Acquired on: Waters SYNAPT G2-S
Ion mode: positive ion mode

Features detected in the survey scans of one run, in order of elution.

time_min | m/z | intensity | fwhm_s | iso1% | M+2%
0.37 | 141.985 | 2.4e2 | 16 | - | -
0.76 | 215.054 | 2.2e3 | 12 | - | -
0.76 | 332.095 | 1.9e3 | 24 | - | -
0.84 | 269.123 | 2.3e3 | 17 | - | -
0.84 | 125.071 | 2.2e3 | 22 | - | -
0.84 | 114.055 | 2.0e3 | 17 | - | -
0.84 | 128.071 | 1.8e3 | 22 | - | -
0.84 | 126.092 | 1.8e3 | 25 | - | -
0.84 | 227.103 | 1.7e3 | 28 | - | -
0.84 | 242.101 | 1.7e3 | 17 | - | -
0.84 | 198.076 | 1.7e3 | 13 | - | -
0.84 | 152.057 | 1.6e3 | 20 | - | -
0.84 | 228.085 | 1.6e3 | 17 | - | -
0.84 | 278.122 | 1.4e3 | 13 | - | -
0.84 | 173.056 | 1.3e3 | 13 | - | -
0.84 | 341.106 | 1.3e3 | 17 | - | -
0.84 | 253.078 | 1.2e3 | 17 | - | -
0.84 | 146.118 | 1.2e3 | 20 | - | -
0.84 | 241.030 | 1.1e3 | 17 | - | -
0.84 | 124.040 | 1.1e3 | 20 | - | -
0.90 | 142.939 | 2.1e3 | 17 | - | -
0.98 | 132.988 | 2.1e3 | 20 | - | -
0.98 | 328.951 | 2.1e3 | 12 | - | -
0.98 | 347.977 | 1.9e3 | 12 | - | -
0.98 | 404.996 | 1.6e3 | 20 | - | -
0.98 | 349.138 | 1.4e3 | 16 | - | -
0.98 | 173.961 | 1.2e3 | 20 | - | -
0.98 | 224.054 | 1.0e3 | 16 | - | -
1.04 | 163.087 | 2.1e3 | 20 | - | -
1.04 | 180.051 | 1.9e3 | 15 | - | -
1.04 | 230.139 | 1.6e3 | 16 | - | -
1.04 | 353.083 | 1.5e3 | 16 | - | -
1.04 | 158.093 | 1.4e3 | 28 | - | -
1.04 | 211.107 | 1.2e3 | 15 | - | -
1.04 | 230.981 | 9.8e2 | 20 | - | -
1.04 | 194.960 | 9.6e2 | 15 | - | -
1.04 | 111.008 | 8.1e2 | 28 | - | -
1.04 | 199.960 | 6.2e2 | 16 | - | -
1.04 | 101.977 | 5.7e2 | 16 | - | -
1.04 | 131.951 | 5.5e2 | 16 | - | -
1.04 | 341.026 | 5.3e2 | 20 | - | -
1.04 | 153.103 | 4.1e2 | 25 | - | -
1.04 | 347.036 | 3.7e2 | 23 | - | -
1.10 | 168.029 | 1.5e3 | 20 | - | -
1.10 | 197.006 | 1.3e3 | 16 | - | -
1.10 | 269.111 | 9.0e2 | 32 | - | -
1.10 | 236.017 | 7.9e2 | 20 | - | -
1.10 | 186.992 | 6.6e2 | 23 | - | -
1.10 | 168.981 | 6.2e2 | 20 | - | -
1.10 | 121.076 | 4.6e2 | 20 | - | -
1.18 | 198.075 | 2.2e3 | 16 | - | -
1.18 | 184.096 | 1.6e3 | 33 | - | -
1.18 | 230.103 | 1.4e3 | 20 | - | -
1.18 | 213.124 | 1.1e3 | 21 | - | -
1.18 | 227.138 | 9.8e2 | 25 | - | -
1.18 | 232.986 | 3.9e2 | 25 | - | -
1.23 | 288.121 | 2.0e3 | 28 | - | -
1.23 | 119.017 | 1.6e3 | 12 | - | -
1.23 | 191.037 | 1.4e3 | 16 | - | -
1.23 | 222.038 | 1.1e3 | 21 | - | -
1.23 | 213.087 | 1.1e3 | 23 | - | -
1.23 | 269.161 | 7.7e2 | 20 | - | -
1.23 | 281.074 | 6.1e2 | 25 | - | -
1.23 | 356.170 | 5.8e2 | 25 | - | -
1.23 | 193.931 | 5.0e2 | 48 | - | -
1.23 | 153.912 | 3.7e2 | 28 | - | -
1.31 | 185.092 | 1.7e3 | 23 | - | -
1.31 | 167.082 | 1.5e3 | 16 | - | -
1.31 | 384.187 | 1.4e3 | 35 | - | -
1.31 | 113.964 | 1.2e3 | 51 | - | -
1.31 | 121.065 | 1.1e3 | 16 | - | -
1.31 | 273.059 | 9.0e2 | 23 | - | -
1.31 | 151.923 | 4.8e2 | 28 | - | -
1.31 | 117.935 | 4.5e2 | 20 | - | -
1.31 | 144.992 | 4.4e2 | 28 | - | -
1.31 | 401.067 | 4.2e2 | 20 | - | -
1.31 | 243.161 | 4.2e2 | 28 | - | -
1.31 | 310.127 | 3.8e2 | 20 | - | -
1.31 | 207.075 | 3.6e2 | 16 | - | -
1.31 | 268.910 | 3.3e2 | 20 | - | -
1.31 | 139.988 | 3.1e2 | 20 | - | -
1.37 | 303.986 | 1.1e3 | 23 | - | -
1.37 | 172.039 | 5.6e2 | 25 | - | -
1.37 | 110.009 | 4.6e2 | 28 | - | -
1.37 | 243.054 | 4.4e2 | 20 | - | -
1.37 | 171.149 | 3.7e2 | 40 | - | -
1.45 | 104.071 | 2.1e3 | 15 | - | -
1.45 | 143.082 | 1.5e3 | 15 | - | -
1.45 | 235.048 | 1.4e3 | 15 | - | -
1.45 | 190.017 | 7.0e2 | 16 | - | -
1.45 | 177.958 | 6.2e2 | 31 | - | -
1.45 | 369.079 | 5.7e2 | 20 | - | -
1.45 | 215.972 | 3.2e2 | 33 | - | -
1.51 | 250.958 | 1.2e3 | 15 | - | -
1.51 | 159.957 | 6.9e2 | 28 | - | -
1.56 | 251.137 | 1.8e3 | 25 | - | -
1.56 | 359.035 | 1.7e3 | 16 | - | -
1.56 | 187.108 | 1.6e3 | 20 | - | -
1.56 | 195.912 | 1.6e3 | 31 | - | -
1.56 | 198.068 | 1.4e3 | 32 | - | -
1.56 | 182.997 | 7.1e2 | 15 | - | -
1.56 | 190.934 | 7.0e2 | 31 | - | -
1.56 | 218.929 | 3.8e2 | 20 | - | -
1.64 | 159.066 | 2.0e3 | 16 | - | -
1.64 | 215.103 | 1.2e3 | 23 | - | -
1.64 | 363.025 | 1.1e3 | 12 | - | -
1.64 | 141.959 | 7.3e2 | 31 | - | -
1.70 | 161.071 | 2.1e3 | 33 | - | -
1.70 | 137.988 | 1.4e3 | 41 | - | -
1.84 | 169.072 | 2.1e3 | 36 | - | -
1.84 | 332.114 | 1.5e3 | 24 | - | -
1.92 | 413.105 | 2.2e3 | 17 | - | -
1.92 | 339.070 | 2.2e3 | 29 | - | -
1.92 | 241.068 | 2.0e3 | 16 | - | -
1.92 | 162.022 | 1.9e3 | 34 | - | -
1.92 | 223.107 | 1.9e3 | 49 | - | -
1.92 | 204.086 | 1.7e3 | 28 | - | -
1.92 | 162.092 | 1.6e3 | 37 | - | -
1.92 | 425.104 | 1.6e3 | 49 | - | -
1.92 | 125.071 | 1.5e3 | 45 | - | -
1.98 | 410.146 | 1.6e3 | 32 | - | -
1.98 | 399.089 | 1.4e3 | 29 | - | -
1.98 | 412.123 | 1.3e3 | 25 | - | -
2.04 | 264.123 | 2.2e3 | 25 | - | -
2.04 | 245.080 | 2.2e3 | 54 | - | -
2.04 | 453.099 | 2.1e3 | 17 | - | -
2.04 | 382.113 | 2.1e3 | 37 | - | -
2.04 | 396.129 | 1.9e3 | 20 | - | -
2.04 | 280.117 | 1.9e3 | 25 | - | -
2.04 | 208.133 | 1.9e3 | 20 | - | -
2.04 | 369.116 | 1.9e3 | 17 | - | -
2.04 | 199.096 | 1.8e3 | 46 | - | -
2.04 | 177.103 | 1.7e3 | 24 | - | -
2.04 | 294.135 | 1.7e3 | 20 | - | -
2.04 | 351.108 | 1.7e3 | 37 | - | -
2.04 | 145.064 | 1.6e3 | 24 | - | -
2.04 | 408.128 | 1.5e3 | 29 | - | -
2.04 | 436.123 | 1.5e3 | 58 | - | -
2.04 | 161.060 | 1.4e3 | 57 | - | -
2.04 | 135.092 | 1.3e3 | 32 | - | -
2.04 | 147.092 | 1.3e3 | 29 | - | -
2.04 | 438.138 | 1.2e3 | 34 | - | -
2.04 | 244.062 | 1.2e3 | 45 | - | -
2.04 | 258.112 | 1.2e3 | 17 | - | -
2.12 | 183.065 | 2.2e3 | 41 | - | -
2.12 | 265.068 | 2.1e3 | 37 | - | -
2.12 | 278.102 | 2.1e3 | 66 | - | -
2.12 | 223.143 | 2.0e3 | 20 | - | -
2.12 | 411.127 | 1.9e3 | 20 | - | -
2.12 | 427.122 | 1.9e3 | 32 | - | -
2.12 | 290.101 | 1.9e3 | 44 | - | -
2.12 | 318.099 | 1.8e3 | 25 | - | -
2.12 | 467.115 | 1.7e3 | 29 | - | -
2.12 | 218.118 | 1.6e3 | 41 | - | -
2.12 | 384.129 | 1.5e3 | 53 | - | -
2.12 | 248.128 | 1.4e3 | 53 | - | -
2.12 | 208.061 | 1.1e3 | 37 | - | -
2.18 | 145.102 | 2.2e3 | 12 | - | -
2.18 | 202.086 | 2.1e3 | 37 | - | -
2.18 | 189.054 | 1.7e3 | 32 | - | -
2.18 | 135.081 | 1.7e3 | 50 | - | -
2.18 | 133.065 | 1.7e3 | 69 | - | -
2.18 | 121.065 | 1.2e3 | 86 | - | -
2.26 | 355.099 | 2.2e3 | 66 | - | -
2.32 | 231.113 | 1.9e3 | 34 | - | -
2.40 | 421.111 | 2.3e3 | 34 | - | -
2.40 | 293.100 | 2.1e3 | 29 | - | -
2.40 | 449.105 | 1.9e3 | 29 | - | -
2.40 | 168.081 | 1.5e3 | 25 | - | -
2.40 | 209.154 | 1.3e3 | 20 | - | -
2.46 | 165.091 | 2.2e3 | 37 | - | -
2.46 | 215.125 | 1.9e3 | 16 | - | -
2.46 | 423.161 | 1.9e3 | 29 | - | -
2.46 | 253.105 | 1.7e3 | 66 | - | -
2.46 | 179.107 | 1.5e3 | 24 | - | -
2.46 | 427.193 | 1.4e3 | 24 | - | -
2.46 | 286.107 | 1.4e3 | 32 | - | -
2.46 | 268.120 | 1.3e3 | 33 | - | -
2.46 | 233.118 | 1.2e3 | 37 | - | -
2.46 | 159.080 | 1.1e3 | 41 | - | -
2.52 | 203.070 | 1.8e3 | 49 | - | -
2.52 | 293.136 | 1.5e3 | 64 | - | -
2.52 | 346.131 | 1.2e3 | 40 | - | -
2.52 | 195.101 | 1.0e3 | 49 | - | -
2.52 | 290.139 | 9.6e2 | 49 | - | -
2.52 | 351.141 | 7.7e2 | 20 | - | -
2.60 | 463.123 | 2.2e3 | 20 | - | -
2.60 | 373.147 | 1.5e3 | 52 | - | -
2.60 | 273.077 | 1.4e3 | 29 | - | -
2.60 | 237.111 | 1.1e3 | 45 | - | -
2.60 | 277.105 | 1.0e3 | 57 | - | -
2.60 | 295.115 | 9.2e2 | 41 | - | -
2.66 | 371.130 | 2.0e3 | 45 | - | -
2.66 | 167.107 | 1.8e3 | 42 | - | -
2.66 | 107.086 | 1.6e3 | 49 | - | -
2.66 | 405.114 | 1.4e3 | 60 | - | -
2.66 | 453.137 | 1.4e3 | 33 | - | -
2.66 | 121.102 | 1.4e3 | 37 | - | -
2.66 | 433.110 | 1.3e3 | 57 | - | -
2.66 | 291.121 | 1.1e3 | 41 | - | -
2.66 | 453.173 | 1.0e3 | 33 | - | -
2.66 | 229.085 | 1.0e3 | 25 | - | -
2.74 | 242.080 | 2.1e3 | 33 | - | -
2.74 | 137.097 | 2.0e3 | 54 | - | -
2.74 | 234.112 | 7.0e2 | 25 | - | -
2.80 | 163.112 | 1.5e3 | 37 | - | -
2.80 | 173.096 | 1.2e3 | 29 | - | -
2.80 | 279.094 | 1.2e3 | 17 | - | -
2.88 | 255.119 | 1.7e3 | 50 | - | -
2.88 | 239.126 | 1.2e3 | 53 | - | -
2.94 | 183.116 | 2.2e3 | 28 | - | -
2.94 | 219.102 | 2.1e3 | 33 | - | -
2.94 | 297.131 | 1.9e3 | 33 | - | -
2.94 | 431.095 | 1.8e3 | 49 | - | -
2.94 | 295.152 | 1.7e3 | 65 | - | -
2.94 | 131.086 | 1.5e3 | 81 | - | -
2.94 | 169.102 | 1.3e3 | 28 | - | -
2.94 | 277.142 | 1.2e3 | 40 | - | -
2.94 | 159.117 | 8.2e2 | 42 | - | -
2.94 | 165.071 | 7.7e2 | 28 | - | -
2.94 | 303.084 | 6.4e2 | 65 | - | -
2.99 | 419.094 | 1.4e3 | 65 | - | -
2.99 | 281.137 | 1.3e3 | 40 | - | -
2.99 | 263.127 | 1.1e3 | 57 | - | -
2.99 | 417.114 | 9.5e2 | 40 | - | -
3.07 | 133.102 | 2.0e3 | 74 | - | -
3.07 | 125.096 | 9.8e2 | 53 | - | -
3.07 | 109.102 | 5.8e2 | 93 | - | -
3.07 | 171.116 | 5.7e2 | 28 | - | -
3.13 | 467.151 | 1.8e3 | 21 | - | -
3.13 | 361.146 | 1.5e3 | 28 | - | -
3.13 | 163.039 | 1.4e3 | 20 | - | -
3.13 | 287.089 | 9.3e2 | 35 | - | -
3.13 | 116.071 | 7.2e2 | 52 | - | -
3.13 | 449.141 | 6.9e2 | 17 | - | -
3.13 | 355.133 | 5.5e2 | 33 | - | -
3.21 | 172.977 | 2.0e3 | 25 | - | -
3.21 | 469.170 | 1.5e3 | 32 | - | -
3.21 | 286.108 | 1.3e3 | 21 | - | -
3.21 | 247.133 | 1.2e3 | 28 | - | -
3.21 | 313.113 | 1.1e3 | 33 | - | -
3.21 | 302.140 | 1.0e3 | 20 | - | -
3.21 | 253.142 | 7.0e2 | 57 | - | -
3.21 | 261.075 | 6.9e2 | 61 | - | -
3.21 | 303.124 | 5.7e2 | 36 | - | -
3.27 | 107.050 | 1.8e3 | 36 | - | -
3.27 | 475.121 | 1.2e3 | 45 | - | -
3.27 | 401.113 | 9.6e2 | 48 | - | -
3.27 | 481.217 | 8.1e2 | 25 | - | -
3.27 | 261.111 | 6.0e2 | 48 | - | -
3.27 | 353.155 | 4.1e2 | 28 | - | -
3.35 | 146.061 | 2.2e3 | 15 | - | -
3.35 | 132.081 | 1.4e3 | 20 | - | -
3.35 | 275.089 | 8.9e2 | 48 | - | -
3.35 | 421.151 | 8.0e2 | 37 | - | -
3.35 | 187.112 | 5.5e2 | 20 | - | -
3.41 | 273.167 | 2.2e3 | 16 | - | -
3.41 | 309.080 | 5.0e2 | 85 | - | -
3.47 | 277.104 | 1.9e3 | 15 | - | -
3.47 | 229.141 | 1.6e3 | 25 | - | -
3.47 | 225.124 | 1.5e3 | 16 | - | -
3.47 | 291.120 | 1.2e3 | 23 | - | -
3.47 | 305.185 | 1.2e3 | 40 | - | -
3.47 | 259.097 | 1.1e3 | 40 | - | -
3.47 | 279.159 | 7.7e2 | 16 | - | -
3.47 | 207.111 | 5.7e2 | 43 | - | -
3.47 | 214.088 | 5.2e2 | 23 | - | -
3.47 | 384.149 | 3.4e2 | 40 | - | -
3.55 | 371.167 | 1.0e3 | 28 | - | -
3.55 | 162.054 | 9.0e2 | 21 | - | -
3.55 | 201.956 | 6.7e2 | 77 | - | -
3.55 | 273.114 | 6.4e2 | 40 | - | -
3.55 | 410.142 | 3.2e2 | 28 | - | -
3.60 | 209.081 | 2.1e3 | 21 | - | -
3.60 | 269.135 | 1.8e3 | 16 | - | -
3.60 | 448.254 | 1.4e3 | 28 | - | -
3.60 | 392.108 | 1.3e3 | 33 | - | -
3.60 | 369.116 | 1.0e3 | 53 | - | -
3.60 | 153.068 | 1.0e3 | 36 | - | -
3.60 | 114.972 | 8.8e2 | 21 | - | -
3.60 | 271.096 | 5.3e2 | 28 | - | -
3.60 | 115.040 | 2.7e2 | 16 | - | -
3.68 | 285.186 | 2.2e3 | 12 | - | -
3.68 | 450.176 | 2.1e3 | 16 | - | -
3.68 | 395.098 | 1.2e3 | 25 | - | -
3.74 | 365.120 | 1.9e3 | 36 | - | -
3.74 | 429.173 | 9.5e2 | 23 | - | -
3.74 | 110.976 | 5.2e2 | 81 | - | -
3.74 | 179.106 | 4.9e2 | 104 | - | -
3.74 | 307.151 | 3.9e2 | 20 | - | -
3.74 | 141.019 | 3.9e2 | 89 | - | -
3.82 | 231.101 | 2.2e3 | 15 | - | -
3.82 | 499.114 | 2.2e3 | 20 | - | -
3.82 | 149.097 | 2.1e3 | 15 | - | -
3.82 | 203.106 | 2.0e3 | 15 | - | -
3.82 | 497.128 | 1.7e3 | 28 | - | -
3.82 | 221.117 | 1.4e3 | 20 | - | -
3.82 | 485.154 | 1.4e3 | 20 | - | -
3.82 | 347.073 | 1.3e3 | 16 | - | -
3.82 | 401.142 | 1.0e3 | 35 | - | -
3.82 | 205.122 | 7.5e2 | 73 | - | -
3.82 | 315.127 | 5.8e2 | 23 | - | -
3.82 | 408.133 | 4.2e2 | 25 | - | -
3.82 | 220.097 | 3.3e2 | 36 | - | -
3.88 | 473.199 | 2.0e3 | 40 | - | -
3.94 | 269.135 | 2.1e3 | 20 | - | -
3.94 | 223.096 | 1.6e3 | 25 | - | -
3.94 | 305.099 | 1.4e3 | 15 | - | -
3.94 | 443.154 | 1.3e3 | 40 | - | -
3.94 | 337.161 | 5.4e2 | 35 | - | -
3.94 | 410.148 | 4.6e2 | 28 | - | -
4.02 | 251.126 | 2.2e3 | 20 | - | -
4.02 | 239.067 | 1.8e3 | 16 | - | -
4.02 | 241.142 | 9.6e2 | 15 | - | -
4.02 | 152.062 | 3.6e2 | 28 | - | -
4.07 | 199.180 | 1.9e3 | 28 | - | -
4.15 | 399.161 | 1.3e3 | 16 | - | -
4.15 | 469.201 | 6.7e2 | 32 | - | -
4.15 | 131.951 | 6.7e2 | 129 | - | -
4.15 | 523.255 | 6.2e2 | 40 | - | -
4.15 | 147.081 | 4.3e2 | 28 | - | -
4.15 | 214.919 | 3.8e2 | 36 | - | -
4.15 | 259.102 | 2.9e2 | 33 | - | -
4.15 | 193.917 | 2.6e2 | 28 | - | -
4.21 | 301.080 | 7.9e2 | 23 | - | -
4.21 | 161.096 | 7.2e2 | 40 | - | -
4.21 | 101.941 | 3.9e2 | 144 | - | -
4.21 | 199.111 | 3.2e2 | 45 | - | -
4.21 | 135.993 | 3.0e2 | 28 | - | -
4.21 | 124.956 | 3.0e2 | 20 | - | -
4.29 | 423.126 | 1.5e3 | 40 | - | -
4.29 | 182.059 | 1.2e3 | 20 | - | -
4.29 | 215.107 | 7.1e2 | 68 | - | -
4.29 | 208.945 | 7.0e2 | 36 | - | -
4.29 | 138.990 | 4.3e2 | 109 | - | -
4.29 | 280.097 | 3.3e2 | 32 | - | -
4.29 | 309.936 | 2.8e2 | 28 | - | -
4.29 | 169.123 | 2.7e2 | 28 | - | -
4.35 | 221.115 | 1.3e3 | 16 | - | -
4.35 | 126.972 | 1.3e3 | 250 | - | -
4.35 | 294.169 | 9.2e2 | 32 | - | -
4.35 | 283.115 | 7.2e2 | 41 | - | -
4.35 | 358.151 | 3.6e2 | 36 | - | -
4.40 | 215.127 | 1.3e3 | 12 | - | -
4.40 | 431.132 | 1.2e3 | 15 | - | -
4.40 | 149.097 | 1.1e3 | 20 | - | -
4.40 | 245.154 | 8.0e2 | 16 | - | -
4.40 | 455.188 | 7.7e2 | 33 | - | -
4.40 | 220.111 | 3.2e2 | 51 | - | -
4.40 | 339.177 | 2.9e2 | 40 | - | -
4.48 | 399.162 | 1.5e3 | 16 | - | -
4.48 | 159.117 | 1.4e3 | 32 | - | -
4.48 | 199.148 | 1.2e3 | 28 | - | -
4.48 | 413.141 | 1.1e3 | 20 | - | -
4.48 | 229.153 | 6.5e2 | 20 | - | -
4.48 | 231.138 | 5.6e2 | 60 | - | -
4.48 | 232.996 | 3.8e2 | 36 | - | -
4.48 | 116.975 | 3.3e2 | 69 | - | -
4.48 | 236.168 | 3.2e2 | 60 | - | -
4.48 | 173.133 | 3.2e2 | 36 | - | -
4.48 | 312.121 | 3.0e2 | 28 | - | -
4.54 | 193.122 | 2.1e3 | 16 | - | -
4.54 | 265.143 | 2.1e3 | 21 | - | -
4.54 | 140.069 | 2.0e3 | 81 | - | -
4.54 | 247.133 | 1.4e3 | 25 | - | -
4.54 | 163.076 | 1.4e3 | 28 | - | -
4.54 | 275.127 | 1.1e3 | 48 | - | -
4.54 | 229.087 | 9.5e2 | 61 | - | -
4.54 | 434.141 | 9.1e2 | 23 | - | -
4.54 | 177.128 | 8.6e2 | 33 | - | -
4.54 | 187.127 | 5.4e2 | 132 | - | -
4.54 | 269.082 | 3.7e2 | 20 | - | -
4.54 | 102.014 | 3.5e2 | 45 | - | -
4.54 | 113.941 | 2.5e2 | 87 | - | -
4.62 | 253.142 | 2.3e3 | 32 | - | -
4.62 | 409.182 | 2.0e3 | 16 | - | -
4.62 | 469.204 | 1.5e3 | 28 | - | -
4.62 | 137.060 | 1.5e3 | 25 | - | -
4.62 | 147.117 | 1.5e3 | 16 | - | -
4.62 | 273.110 | 1.2e3 | 60 | - | -
4.62 | 301.163 | 1.2e3 | 21 | - | -
4.62 | 211.132 | 1.2e3 | 25 | - | -
4.62 | 175.112 | 1.1e3 | 36 | - | -
4.62 | 165.127 | 8.9e2 | 16 | - | -
4.62 | 235.169 | 5.8e2 | 32 | - | -
4.62 | 473.138 | 3.5e2 | 25 | - | -
4.68 | 143.107 | 1.8e3 | 25 | - | -
4.68 | 227.126 | 1.5e3 | 28 | - | -
4.68 | 354.228 | 1.1e3 | 20 | - | -
4.68 | 209.939 | 7.4e2 | 107 | - | -
4.68 | 282.221 | 3.3e2 | 92 | - | -
4.76 | 293.138 | 2.0e3 | 24 | - | -
4.76 | 229.122 | 1.8e3 | 16 | - | -
4.76 | 183.117 | 1.7e3 | 20 | - | -
4.76 | 235.133 | 1.6e3 | 33 | - | -
4.76 | 145.102 | 1.3e3 | 23 | - | -
4.76 | 141.070 | 1.1e3 | 43 | - | -
4.76 | 185.132 | 9.3e2 | 36 | - | -
4.76 | 197.133 | 9.1e2 | 48 | - | -
4.76 | 291.121 | 8.0e2 | 44 | - | -
